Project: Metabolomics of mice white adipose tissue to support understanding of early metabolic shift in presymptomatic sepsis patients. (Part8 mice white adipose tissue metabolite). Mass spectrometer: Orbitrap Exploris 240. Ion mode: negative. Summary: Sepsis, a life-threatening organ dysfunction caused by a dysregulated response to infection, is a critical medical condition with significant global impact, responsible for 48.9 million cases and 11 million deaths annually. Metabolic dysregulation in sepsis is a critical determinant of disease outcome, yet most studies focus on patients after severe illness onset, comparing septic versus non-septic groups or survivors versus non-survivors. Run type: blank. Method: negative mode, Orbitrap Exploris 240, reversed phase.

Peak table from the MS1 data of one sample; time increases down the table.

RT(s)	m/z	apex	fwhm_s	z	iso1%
654	535.807	4.0e4	8	-	-
654	263.866	2.9e4	8	-	-
655	790.697	3.3e4	20	-	-
655	357.922	3.3e4	5	-	-
655	414.851	2.9e4	16	-	-
655	337.876	2.5e4	5	-	-
656	617.767	3.9e4	19	-	-
656	209.918	3.9e4	16	-	-
656	557.871	3.8e4	29	-	-
656	130.984	3.3e4	24	-	-
656	123.911	3.3e4	11	-	-
656	262.888	3.3e4	6	-	-
656	657.717	3.2e4	3	-	-
656	324.908	3.2e4	16	-	-
656	330.899	2.9e4	5	-	-
656	258.890	2.8e4	9	-	-
656	100.953	2.8e4	5	-	-
656	348.839	2.7e4	4	-	-
656	598.780	2.6e4	7	-	-
657	219.951	1.1e5	7	-	-
657	601.363	4.3e4	5	-	-
657	214.926	3.9e4	16	-	-
657	451.808	3.2e4	14	-	-
657	766.696	3.1e4	9	-	-
657	482.811	2.7e4	7	-	-
657	520.911	2.5e4	5	-	-
657	164.895	4.2e4	83	-	-
657	214.880	3.5e4	28	-	-
657	624.707	3.3e4	39	-	-
657	89.941	3.2e4	18	-	-
657	318.891	3.2e4	7	-	-
657	145.925	2.9e4	5	-	-
657	417.849	2.7e4	13	-	-
657	134.988	2.4e4	4	-	-
658	223.901	1.1e5	6	-	-
658	102.934	7.5e4	13	-	-
658	162.934	3.6e4	16	-	-
658	276.896	3.0e4	6	-	-
658	131.935	2.5e4	7	-	-
659	175.961	5.4e4	28	-	-
659	133.904	3.7e4	5	-	-
659	464.163	3.2e4	5	-	-
659	344.864	3.3e4	12	-	-
660	176.949	3.4e4	28	-	-
660	152.978	3.1e4	8	-	-
660	553.876	3.0e4	9	-	-
660	618.735	2.4e4	7	-	-
661	127.942	4.4e4	16	-	-
661	146.884	3.9e4	24	-	-
661	210.916	3.5e4	5	-	-
661	199.894	2.9e4	7	-	-
661	644.851	2.9e4	7	-	-
661	385.163	2.9e4	7	-	-
661	202.929	2.8e4	16	-	-
661	142.929	2.5e4	7	-	-
661	363.883	2.5e4	5	-	-
661	678.798	3.4e4	5	-	-
661	204.897	2.9e4	7	-	-
661	191.946	2.7e4	8	-	-
661	299.824	2.4e4	9	-	-
662	539.826	4.2e4	22	-	-
662	293.179	4.0e4	9	-	-
662	186.888	3.6e4	32	-	-
662	119.033	3.3e4	4	-	-
662	355.850	3.3e4	11	-	-
662	292.883	3.0e4	11	-	-
662	285.853	2.8e4	7	-	-
662	454.135	2.7e4	7	-	-
663	102.934	7.5e4	8	-	-
663	308.864	4.7e4	25	-	-
663	209.919	4.4e4	5	-	-
663	518.831	4.3e4	50	-	-
663	147.942	3.6e4	53	-	-
663	143.914	2.9e4	5	-	-
663	324.847	2.8e4	10	-	-
663	271.228	4.3e4	4	-	-
663	309.857	4.2e4	88	-	-
663	582.881	4.0e4	11	-	-
663	147.935	3.4e4	9	-	-
663	384.874	3.4e4	7	-	-
663	394.817	3.2e4	11	-	-
663	606.788	3.2e4	3	-	-
663	187.098	3.1e4	11	-	-
664	306.908	3.3e4	7	-	-
665	690.749	3.4e4	32	-	-
665	426.103	3.3e4	9	-	-
665	174.865	3.1e4	7	-	-
665	262.888	3.0e4	16	-	-
665	319.890	3.0e4	11	-	-
665	248.922	2.7e4	14	-	-
665	482.811	2.5e4	5	-	-
665	309.174	2.4e4	7	-	-
665	463.890	3.6e4	5	-	-
665	223.951	3.2e4	7	-	-
665	290.890	3.1e4	5	-	-
665	148.939	2.4e4	5	-	-
666	241.914	4.9e4	37	-	-
666	327.831	4.7e4	11	-	-
666	514.820	2.8e4	8	-	-
666	261.881	2.6e4	3	-	-
666	337.876	2.6e4	7	-	-
667	223.901	1.2e5	22	-	-
667	274.960	4.3e4	59	-	-
667	630.765	2.8e4	5	-	-
667	535.807	2.7e4	7	-	-
667	525.772	2.6e4	8	-	-
667	372.901	3.7e4	29	-	-
667	174.951	3.1e4	33	-	-
667	766.694	3.0e4	5	-	-
667	333.864	2.9e4	21	-	-
667	214.926	2.9e4	11	-	-
668	517.779	3.8e4	6	-	-
668	266.897	3.4e4	12	-	-
668	602.765	3.1e4	18	-	-
669	407.879	4.3e4	40	-	-
669	251.914	3.0e4	5	-	-
669	530.792	5.3e4	7	-	-
669	121.923	5.1e4	176	-	-
669	350.858	3.2e4	4	-	-
669	218.952	3.2e4	13	-	-
669	606.735	2.9e4	5	-	-
669	750.722	2.9e4	4	-	-
669	193.997	2.7e4	7	-	-
669	209.929	2.6e4	5	-	-
669	557.813	2.5e4	17	-	-
670	219.951	1.0e5	16	-	-
670	166.994	3.5e4	57	-	-
670	260.981	3.3e4	4	-	-
671	678.798	3.9e4	5	-	-
671	328.891	3.7e4	21	-	-
671	201.867	3.2e4	4	-	-
671	672.780	4.2e4	72	-	-
671	203.074	3.6e4	10	-	-
671	450.842	3.0e4	9	-	-
672	117.000	3.2e4	13	-	-
672	186.853	2.6e4	3	-	-
673	102.934	8.0e4	9	-	-
673	158.893	4.2e4	68	-	-
673	261.889	3.6e4	11	-	-
673	417.849	3.2e4	3	-	-
673	138.860	2.6e4	5	-	-
673	498.784	3.8e4	3	-	-
673	617.767	3.7e4	14	-	-
673	171.947	3.6e4	20	-	-
673	522.776	3.6e4	30	-	-
673	538.802	3.5e4	18	-	-
673	756.741	3.4e4	13	-	-
674	343.893	3.7e4	53	-	-
674	365.884	3.4e4	26	-	-
674	299.825	3.0e4	7	-	-
674	167.923	2.7e4	26	-	-
674	181.907	3.2e4	17	-	-
674	114.949	3.1e4	8	-	-
674	309.174	3.1e4	9	-	-
674	251.915	2.7e4	9	-	-
675	398.887	4.0e4	23	-	-
675	594.838	3.3e4	23	-	-
675	432.182	3.1e4	7	-	-
675	500.784	2.7e4	4	-	-
675	483.792	2.7e4	9	-	-
675	477.778	2.6e4	7	-	-
676	517.779	3.9e4	12	-	-
676	340.203	3.4e4	11	-	-
676	324.908	3.2e4	13	-	-
676	221.843	3.1e4	24	-	-
676	260.902	2.9e4	5	-	-
676	175.961	4.7e4	7	-	-
676	104.929	4.6e4	46	-	-
676	259.872	4.2e4	7	-	-
676	141.936	4.0e4	31	-	-
676	355.849	3.7e4	17	-	-
676	187.098	3.7e4	9	-	-
676	173.876	3.2e4	7	-	-
676	210.916	2.9e4	3	-	-
676	154.974	2.8e4	11	-	-
676	128.871	2.6e4	9	-	-
677	219.951	1.0e5	8	-	-
677	481.793	4.1e4	5	-	-
677	218.952	3.7e4	24	-	-
677	451.808	3.3e4	20	-	-
677	426.103	3.2e4	9	-	-
677	348.839	3.2e4	15	-	-
677	342.824	2.7e4	10	-	-
677	130.940	2.6e4	18	-	-
678	308.864	4.7e4	7	-	-
678	384.874	4.2e4	11	-	-
678	162.934	3.8e4	10	-	-
678	290.890	3.5e4	9	-	-
678	147.935	3.4e4	22	-	-
678	292.883	2.9e4	7	-	-
678	402.851	2.7e4	10	-	-
679	204.974	3.5e4	39	-	-
679	262.859	2.7e4	15	-	-
679	261.881	2.6e4	20	-	-
679	318.872	2.4e4	8	-	-
680	305.870	3.9e4	28	-	-
680	320.834	3.4e4	20	-	-
680	186.114	3.0e4	9	-	-
680	597.790	2.8e4	7	-	-
680	157.863	3.3e4	22	-	-
